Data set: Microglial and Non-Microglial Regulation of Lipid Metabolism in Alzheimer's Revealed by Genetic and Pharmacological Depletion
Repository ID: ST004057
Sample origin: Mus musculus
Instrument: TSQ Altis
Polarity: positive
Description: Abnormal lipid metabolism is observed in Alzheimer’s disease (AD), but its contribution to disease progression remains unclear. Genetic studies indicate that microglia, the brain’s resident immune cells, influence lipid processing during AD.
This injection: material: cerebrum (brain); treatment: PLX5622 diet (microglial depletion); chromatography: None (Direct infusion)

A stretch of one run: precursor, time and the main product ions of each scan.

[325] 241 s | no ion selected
             m/z    интенсивность
         825.666               18
         783.419               21
         743.570               55
         742.486              100
         740.521               29
         737.360               18
         729.485               16
         728.479               49
         687.444               16
         686.376               19
         657.457               44
         644.408               15
         643.533               20
         632.296               35

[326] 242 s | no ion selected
             m/z    интенсивность
         824.537               14
         744.632               21
         743.539               62
         742.477              100
         741.389               19
         740.521               15
         736.416               25
         729.503               22
         728.517               41
         714.406               14
         658.387               22
         657.279               49
         643.532               16
         632.474               32

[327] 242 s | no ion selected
             m/z    интенсивность
         824.645               10
         770.678               10
         743.469               20
         742.523              100
         741.257               12
         740.418               13
         734.520                9
         729.597               14
         728.423               22
         685.430                8
         658.331               15
         657.412               33
         655.626                8
         632.316               24

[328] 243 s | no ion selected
             m/z    интенсивность
         824.549               21
         743.530               33
         742.503              100
         741.566               18
         740.510               21
         738.482               18
         729.263               20
         728.458               31
         714.638               19
         658.454               18
         657.501               45
         643.497               23
         633.478               23
         632.447               38

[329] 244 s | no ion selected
             m/z    интенсивность
         824.804               19
         822.505               24
         770.557               26
         743.545               60
         742.523              100
         741.529               27
         739.583               16
         736.536               30
         729.557               25
         728.427               38
         657.434               45
         643.362               25
         633.327               22
         632.416               55

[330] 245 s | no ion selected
             m/z    интенсивность
         824.539               21
         743.508               52
         742.473              100
         741.504               25
         740.467               24
         739.474               21
         737.515               25
         736.462               62
         729.513               19
         728.443               34
         657.460               31
         643.509               20
         633.341               24
         632.404               47

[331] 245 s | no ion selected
             m/z    интенсивность
         825.588               37
         770.602               30
         743.473               47
         742.554              100
         740.649               50
         739.591               22
         736.379               30
         729.594               21
         728.467               46
         687.719               27
         686.509               25
         657.446               53
         633.327               37
         632.305               76

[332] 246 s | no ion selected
             m/z    интенсивность
         822.657               18
         770.187               19
         743.511               40
         742.476              100
         741.418               17
         740.250               24
         736.415               20
         729.675               21
         728.562               54
         714.407               20
         658.455               37
         657.426               46
         643.488               45
         632.335               46

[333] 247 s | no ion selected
             m/z    интенсивность
         824.564               28
         770.724               15
         743.497               38
         742.527              100
         741.390               20
         740.625               16
         736.524               25
         729.753               14
         728.551               23
         714.626               24
         686.388               16
         658.537               17
         657.494               53
         632.437               36

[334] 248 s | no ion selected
             m/z    интенсивность
         824.576               18
         744.519               30
         743.484               43
         742.508              100
         741.569               18
         740.536               24
         736.506               21
         728.620               52
         686.475               20
         657.455               64
         644.518               19
         643.385               28
         632.406               33
         519.107               22

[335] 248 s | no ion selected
             m/z    интенсивность
         770.695               25
         744.495               24
         743.491               37
         742.507              100
         741.588               27
         729.444               23
         728.615               29
         714.580               28
         686.546               27
         658.542               26
         657.367               48
         643.446               22
         633.350               21
         632.353               32

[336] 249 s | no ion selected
             m/z    интенсивность
         825.576               19
         743.503               65
         742.496              100
         741.584               38
         737.362               19
         736.281               22
         729.428               16
         728.472               83
         714.572               25
         686.444               33
         657.452               88
         643.516               48
         633.549               19
         632.330               55
